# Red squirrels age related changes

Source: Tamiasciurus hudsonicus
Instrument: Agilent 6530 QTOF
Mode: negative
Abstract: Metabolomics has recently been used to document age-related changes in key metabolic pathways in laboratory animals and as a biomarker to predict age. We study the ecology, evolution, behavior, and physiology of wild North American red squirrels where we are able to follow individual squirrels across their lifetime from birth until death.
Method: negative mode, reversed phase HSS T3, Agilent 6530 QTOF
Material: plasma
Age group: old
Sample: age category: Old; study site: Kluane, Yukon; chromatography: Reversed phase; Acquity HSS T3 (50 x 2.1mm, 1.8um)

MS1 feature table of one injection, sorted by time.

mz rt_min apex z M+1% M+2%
309.175 18.19 1.4e3 - - -
201.150 18.21 2.5e3 1 16 -
345.158 18.23 1.9e3 - - -
345.163 18.24 1.7e3 - - -
399.180 18.25 1.5e3 - - -
339.103 18.29 8.5e3 1 28 -
285.126 18.29 7.1e3 - - -
344.655 18.29 4.1e3 - - -
335.221 18.29 3.9e3 1 24 -
134.892 18.29 2.2e3 - - -
213.149 18.30 8.3e3 1 18 -
498.289 18.31 7.0e3 - - -
419.237 18.32 1.9e3 1 24 -
692.319 18.32 1.4e3 - - -
242.946 18.33 1.7e3 - - -
419.231 18.33 1.6e3 1 28 -
365.197 18.33 1.4e3 - - -
381.227 18.34 1.9e3 - - -
637.358 18.35 3.2e3 1 49 15
499.292 18.35 2.3e3 - - -
416.247 18.35 2.1e3 - - -
329.233 18.36 2.7e3 - - -
651.337 18.36 2.0e3 1 44 26
174.956 18.37 6.9e3 - - -
531.310 18.37 2.0e3 1 43 46
541.339 18.38 5.5e3 1 38 9
509.274 18.39 1.9e3 - - -
349.204 18.39 1.7e3 - - -
325.202 18.39 5.2e3 1 23 -
375.186 18.40 4.7e3 - - -
671.292 18.40 2.8e3 - - -
285.205 18.45 3.0e3 1 20 -
355.216 18.45 1.5e3 1 39 -
355.213 18.46 1.7e3 1 35 -
660.169 18.48 8.1e3 1 44 11
215.869 18.48 2.4e3 - - -
233.861 18.48 2.0e3 - - -
265.852 18.48 1.8e3 - - -
227.165 18.48 1.7e3 - - -
477.250 18.49 5.5e3 1 34 -
125.873 18.49 1.5e3 - - -
345.190 18.50 2.6e3 - - -
219.848 18.50 2.4e3 - - -
627.374 18.51 2.7e3 1 43 -
361.190 18.51 2.0e3 - - -
644.242 18.53 3.0e3 - - -
572.243 18.54 7.0e3 1 34 42
650.260 18.54 4.2e3 1 37 17
491.213 18.54 2.0e3 - - -
317.964 18.54 1.7e3 - - -
561.233 18.54 3.5e3 - - -
201.889 18.54 2.1e3 - - -
640.229 18.54 1.9e3 1 35 45
255.822 18.55 4.1e3 - - -
401.197 18.55 1.5e3 1 34 -
496.050 18.55 1.4e3 1 34 27
257.819 18.56 4.1e3 - - -
645.239 18.56 1.6e3 - - -
195.812 18.57 2.5e3 - - -
197.808 18.58 2.9e3 - - -
153.868 18.58 1.6e3 - - -
160.842 18.59 6.0e3 - - -
535.128 18.59 5.3e3 1 37 17
950.493 18.59 4.8e3 1 59 25
893.395 18.59 4.8e3 1 48 18
459.202 18.59 2.7e3 1 37 -
560.068 18.59 2.0e3 - - -
199.804 18.59 1.7e3 - - -
493.162 18.59 4.8e3 1 30 38
229.181 18.59 2.5e3 - - -
164.836 18.59 2.2e3 - - -
565.161 18.59 2.0e3 - - -
162.839 18.60 5.5e3 - - -
571.178 18.60 2.9e3 - - -
644.245 18.60 2.4e3 - - -
267.114 18.61 2.0e3 - - -
416.249 18.62 1.7e3 - - -
614.210 18.63 1.7e3 - - -
134.864 18.63 1.5e3 - - -
637.358 18.64 3.5e3 1 37 18
221.843 18.64 1.8e3 - - -
331.246 18.65 1.7e3 1 32 -
651.335 18.66 4.7e3 1 41 17
217.865 18.66 1.7e3 - - -
267.849 18.66 1.5e3 - - -
209.833 18.67 1.5e3 - - -
203.885 18.67 1.4e3 - - -
279.867 18.68 1.7e3 - - -
215.165 18.69 7.1e3 1 15 -
233.861 18.70 1.8e3 - - -
270.206 18.70 1.5e3 - - -
313.237 18.71 3.5e3 1 22 -
329.233 18.73 4.4e3 - - -
345.191 18.74 3.8e3 - - -
531.308 18.75 1.9e3 - - -
280.622 18.75 1.5e3 - - -
321.077 18.76 7.4e3 1 23 -
569.280 18.76 2.3e3 1 34 16
504.250 18.76 1.6e3 1 34 -
541.338 18.77 5.0e3 1 40 13
433.193 18.77 1.6e3 - - -
287.612 18.77 1.5e3 - - -
401.180 18.77 1.5e3 1 25 -
468.275 18.78 2.4e3 - - -
289.123 18.78 1.8e3 - - -
498.284 18.79 1.4e3 - - -
349.204 18.81 2.0e3 - - -
313.238 18.82 3.6e3 1 19 -
497.272 18.84 2.6e3 - - -
239.164 18.84 2.2e3 1 24 -
411.204 18.85 2.8e3 1 33 -
351.218 18.86 4.3e3 1 30 -
327.217 18.86 3.7e3 1 23 -
343.248 18.86 2.0e3 - - -
333.206 18.88 6.2e3 1 29 -
627.374 18.90 3.5e3 1 39 -
379.214 18.91 2.0e3 - - -
311.222 18.93 3.1e3 1 20 -
635.344 18.94 3.7e3 1 44 27
213.149 18.94 3.7e3 1 16 -
331.248 18.97 3.2e3 1 25 -
134.864 18.97 1.9e3 - - -
161.045 19.00 1.5e3 - - -
423.166 19.02 4.0e3 1 33 -
266.103 19.02 2.4e3 1 21 -
497.269 19.03 2.2e3 - - -
364.212 19.04 2.6e3 - - -
639.374 19.05 6.6e3 1 41 11
351.253 19.06 4.6e3 1 27 -
421.109 19.06 1.7e3 - - -
433.190 19.07 2.0e3 1 34 -
627.286 19.07 1.5e3 - - -
531.309 19.08 8.6e3 1 36 40
515.235 19.08 3.6e3 1 28 11
413.218 19.09 3.7e3 1 30 10
279.867 19.09 1.7e3 - - -
331.248 19.10 5.1e3 1 19 -
435.203 19.10 3.8e3 1 27 -
409.189 19.12 1.4e3 - - -
271.835 19.13 1.7e3 - - -
289.121 19.14 1.6e3 - - -
509.275 19.15 2.3e3 1 30 -
164.926 19.15 2.1e3 - - -
242.946 19.16 1.8e3 - - -
477.251 19.17 2.3e3 1 32 19
299.168 19.18 1.5e3 - - -
265.852 19.19 1.4e3 - - -
395.207 19.19 1.6e3 1 32 -
219.848 19.20 1.7e3 - - -
299.165 19.20 1.5e3 - - -
387.286 19.21 4.3e3 1 29 -
452.301 19.21 1.8e3 1 32 -
333.207 19.24 4.5e3 1 25 -
493.245 19.24 2.8e3 1 35 -
657.314 19.25 1.7e3 1 46 -
329.233 19.27 9.9e3 1 21 -
435.203 19.29 4.4e3 1 29 -
239.067 19.29 2.5e3 - - -
439.195 19.29 2.8e3 1 24 -
315.197 19.33 3.9e3 - - -
331.249 19.34 4.2e3 1 18 -
335.222 19.34 3.1e3 1 24 -
445.244 19.34 1.9e3 1 27 -
381.225 19.34 1.8e3 - - -
279.157 19.34 1.6e3 - - -
257.176 19.35 8.7e3 1 16 -
471.243 19.36 5.7e3 1 30 15
248.961 19.38 1.6e3 - - -
400.207 19.40 1.7e3 - - -
287.612 19.40 1.5e3 - - -
477.248 19.41 1.7e3 - - -
854.526 19.41 1.6e3 1 51 -
433.243 19.42 1.5e3 1 33 -
495.178 19.43 6.1e3 1 31 43
897.426 19.43 4.0e3 1 52 21
537.144 19.43 3.9e3 1 41 -
573.194 19.43 3.7e3 1 31 -
323.221 19.43 2.5e3 - - -
567.177 19.43 2.2e3 1 52 20
563.164 19.43 1.8e3 - - -
641.180 19.43 1.6e3 - - -
399.203 19.44 6.7e3 - - -
241.180 19.44 2.4e3 - - -
551.321 19.45 1.8e3 1 42 -
175.021 19.45 1.7e3 - - -
351.217 19.45 1.7e3 1 25 -
383.185 19.47 3.5e3 - - -
401.200 19.49 2.0e3 1 28 -
401.195 19.50 2.3e3 1 25 -
369.185 19.50 2.1e3 1 25 -
134.864 19.50 1.7e3 - - -
523.323 19.50 1.6e3 - - -
383.237 19.51 1.5e3 - - -
627.374 19.54 2.2e3 - - -
190.928 19.54 2.0e3 - - -
630.324 19.54 1.9e3 1 40 -
349.207 19.54 1.6e3 - - -
625.359 19.55 2.0e3 1 45 -
556.325 19.57 7.4e3 1 32 10
242.946 19.57 2.1e3 - - -
